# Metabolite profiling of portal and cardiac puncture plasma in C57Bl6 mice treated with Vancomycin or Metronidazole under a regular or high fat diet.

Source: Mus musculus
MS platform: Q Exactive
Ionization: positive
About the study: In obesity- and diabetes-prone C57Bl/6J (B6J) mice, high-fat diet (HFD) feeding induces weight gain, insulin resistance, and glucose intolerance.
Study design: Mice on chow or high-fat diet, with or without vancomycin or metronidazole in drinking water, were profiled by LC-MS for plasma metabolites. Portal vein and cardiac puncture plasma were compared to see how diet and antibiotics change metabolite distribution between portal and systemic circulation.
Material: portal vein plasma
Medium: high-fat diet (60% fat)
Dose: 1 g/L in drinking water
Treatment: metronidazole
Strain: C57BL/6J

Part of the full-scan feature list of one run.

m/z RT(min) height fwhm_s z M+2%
301.109 7.54 1.2e6 3 1 -
758.562 7.54 2.4e5 5 1 -
370.099 7.54 1.9e5 3 1 -
421.256 7.54 1.1e6 4 1 -
306.073 7.54 7.3e5 4 1 -
786.593 7.54 3.2e5 5 1 28
178.023 7.54 2.0e5 3 - -
141.065 7.55 1.2e6 3 1 -
238.086 7.55 4.2e5 3 1 -
440.169 7.55 3.4e5 3 1 -
448.219 7.55 2.6e5 3 1 -
119.083 7.55 2.3e5 2 - -
782.561 7.55 1.8e5 5 1 -
377.146 7.55 6.3e5 3 1 -
572.367 7.55 5.4e5 3 1 -
309.159 7.55 4.5e5 3 1 -
130.086 7.55 3.7e5 6 - -
125.130 7.55 5.2e5 3 - -
550.384 7.55 4.9e5 3 1 -
592.333 7.55 3.7e5 4 1 -
141.000 7.55 2.5e5 10 - -
127.086 7.56 2.2e5 3 - -
164.929 7.57 1.7e6 1 - -
578.414 7.57 3.2e5 3 - -
658.304 7.58 4.7e5 3 1 -
118.122 7.58 1.5e6 2 1 -
402.169 7.58 8.6e5 3 1 -
570.350 7.58 6.8e5 7 1 -
606.292 7.58 3.3e5 2 1 -
614.335 7.58 2.3e5 3 1 -
470.157 7.58 2.3e5 2 1 -
195.002 7.59 6.6e5 5 - -
232.916 7.59 5.7e5 4 - -
148.096 7.59 4.1e5 6 - -
300.902 7.59 1.8e5 4 - -
380.188 7.60 3.0e6 4 1 -
164.929 7.60 2.6e6 4 - -
173.020 7.60 1.4e6 4 1 -
216.984 7.60 4.7e5 4 - -
124.937 7.60 3.8e5 4 - -
737.385 7.60 2.0e5 2 1 -
548.369 7.61 6.5e5 3 1 -
195.122 7.61 4.2e5 11 - -
98.984 7.61 3.0e5 4 - -
284.887 7.61 2.7e5 4 - -
552.400 7.61 2.4e6 4 1 7
260.184 7.61 1.0e6 3 1 -
262.905 7.61 7.4e5 3 - -
574.380 7.61 4.1e5 5 - -
144.981 7.61 2.1e5 11 - -
132.101 7.62 1.4e6 5 1 -
183.974 7.62 2.2e5 4 - -
130.122 7.63 3.6e5 3 - -
139.122 7.63 2.8e5 14 - -
151.096 7.63 2.6e5 11 - -
145.169 7.63 2.3e5 14 - -
80.024 7.63 1.9e5 14 - -
144.065 7.63 2.8e5 3 - -
184.072 7.64 5.3e5 5 1 -
245.074 7.64 5.1e5 15 - -
634.304 7.64 3.9e5 3 1 -
396.162 7.64 3.6e5 2 1 -
560.365 7.64 2.9e5 2 1 -
572.366 7.64 2.7e5 3 1 -
162.075 7.65 2.8e6 3 1 -
122.924 7.65 7.9e5 1 - -
86.096 7.65 3.7e5 2 - -
443.270 7.65 3.3e5 5 - -
278.879 7.65 2.2e5 2 - -
550.384 7.65 1.8e6 3 1 -
180.903 7.65 1.1e6 2 - -
248.890 7.65 2.4e5 2 - -
401.259 7.65 2.3e5 3 2 -
583.295 7.66 2.0e6 2 - -
158.921 7.66 1.7e6 2 - -
242.924 7.66 5.3e5 2 - -
584.290 7.66 4.0e5 3 1 -
650.278 7.66 3.4e5 2 1 14
628.294 7.66 2.8e5 2 - -
538.384 7.66 2.0e6 3 1 8
124.922 7.66 1.7e6 1 - -
189.051 7.66 3.2e5 4 - -
264.863 7.66 3.1e5 2 - -
510.353 7.66 2.6e5 3 1 -
198.875 7.66 2.1e5 2 - -
196.877 7.67 1.8e6 2 - -
258.898 7.67 1.3e6 2 1 13
106.950 7.67 6.4e5 4 - -
588.339 7.67 6.5e5 3 1 -
280.837 7.67 5.7e5 2 - -
176.893 7.67 4.9e5 3 - -
644.269 7.67 4.2e5 3 1 -
453.734 7.67 3.2e5 4 2 -
576.339 7.68 7.2e5 3 1 10
233.077 7.68 3.9e5 3 - -
426.819 7.68 3.7e5 4 - -
364.798 7.68 3.1e5 3 - -
342.858 7.68 3.0e5 2 - -
510.781 7.68 2.7e5 5 - -
448.759 7.68 2.2e5 2 - -
237.986 7.68 1.9e5 2 - -
214.849 7.68 9.4e5 4 - -
275.875 7.68 3.0e5 4 - -
190.911 7.68 2.8e6 6 1 16
382.770 7.68 2.7e5 3 - -
276.869 7.69 1.5e6 5 1 9
296.811 7.69 9.1e5 3 - -
778.634 7.69 3.1e5 3 - -
464.199 7.69 3.1e5 3 2 -
464.733 7.69 2.9e5 4 - -
594.741 7.69 1.9e5 3 - -
606.292 7.69 2.8e6 4 1 -
442.793 7.69 1.6e6 4 1 32
358.832 7.69 1.4e6 5 1 33
526.755 7.69 1.3e6 4 - -
380.772 7.69 7.3e5 3 - -
528.753 7.69 5.3e5 4 - -
210.881 7.69 4.5e5 3 - -
694.673 7.69 4.5e5 3 - -
462.763 7.69 3.9e5 3 - -
690.250 7.69 3.1e5 3 1 -
696.672 7.69 2.7e5 3 - -
570.343 7.69 2.6e5 4 - -
105.110 7.70 1.4e6 7 - -
710.648 7.70 8.8e5 3 - -
712.646 7.70 5.8e5 3 1 36
610.713 7.70 5.5e5 4 - -
126.920 7.70 5.4e5 4 - -
796.607 7.70 3.2e5 2 - -
298.809 7.70 2.6e5 4 - -
630.684 7.70 1.9e5 3 - -
374.806 7.70 3.0e6 3 1 34
626.688 7.70 1.1e6 3 1 60
252.044 7.70 1.1e6 5 1 11
294.841 7.70 1.0e6 3 - -
546.725 7.70 4.5e5 3 - -
612.712 7.70 3.0e5 3 - -
548.694 7.70 2.1e5 4 - -
79.989 7.71 4.2e5 4 - -
642.252 7.71 2.1e6 3 1 10
560.289 7.71 7.1e5 2 - -
794.608 7.71 4.5e5 3 - -
586.324 7.71 4.0e5 3 - -
566.328 7.71 2.0e5 2 - -
208.888 7.71 2.0e5 4 - -
104.103 7.71 1.9e5 1 - -
730.244 7.72 2.0e6 3 1 30
726.212 7.72 5.8e5 3 1 -
122.920 7.72 3.2e5 2 - -
619.256 7.72 3.0e5 3 1 -
561.293 7.72 2.4e5 3 - -
798.230 7.72 2.1e5 3 - -
630.310 7.73 9.2e5 4 1 -
548.370 7.73 4.6e5 4 1 -
649.285 7.73 3.2e5 3 - -
130.122 7.73 2.4e5 5 - -
702.212 7.73 2.2e5 3 - -
131.090 7.73 2.7e5 3 - -
618.252 7.74 6.9e5 4 - -
714.269 7.74 5.0e5 3 1 13
750.211 7.74 3.5e5 2 1 36
86.096 7.74 1.4e6 4 1 -
584.307 7.74 8.4e5 4 1 -
279.937 7.74 4.7e5 3 - -
363.897 7.74 3.1e5 3 - -
195.976 7.75 2.6e6 3 - -
666.252 7.75 1.0e6 3 1 17
261.926 7.75 7.5e5 3 - -
197.974 7.75 3.8e5 3 - -
345.887 7.75 3.5e5 3 - -
728.228 7.75 2.5e5 3 1 -
263.924 7.75 1.9e5 2 - -
556.276 7.75 3.5e5 4 1 -
223.971 7.76 1.5e6 3 1 16
650.278 7.76 3.4e5 4 1 -
347.923 7.76 1.9e5 2 - -
547.355 7.76 1.4e6 4 1 -
644.269 7.76 1.1e6 3 1 -
207.206 7.76 2.4e5 7 - -
329.913 7.76 2.3e5 3 - -
712.254 7.76 2.2e5 2 - -
179.981 7.76 1.9e5 2 - -
102.127 7.76 1.7e6 5 - -
130.049 7.76 1.5e6 3 1 -
566.317 7.76 1.2e6 3 1 -
180.002 7.76 8.4e5 3 - -
245.952 7.76 4.6e5 3 - -
84.044 7.76 2.8e5 3 - -
102.054 7.77 9.4e5 3 - -
207.997 7.77 6.0e5 3 - -
628.294 7.77 5.3e5 3 1 -
104.070 7.77 4.7e5 4 - -
548.309 7.78 1.6e6 3 1 6
158.921 7.78 3.0e5 4 - -
532.335 7.78 2.7e5 3 1 -
532.278 7.78 2.5e5 3 - -
282.118 7.79 2.7e5 3 - -
151.096 7.80 1.8e5 5 - -
150.112 7.80 6.9e5 3 - -
130.086 7.80 4.3e5 4 - -
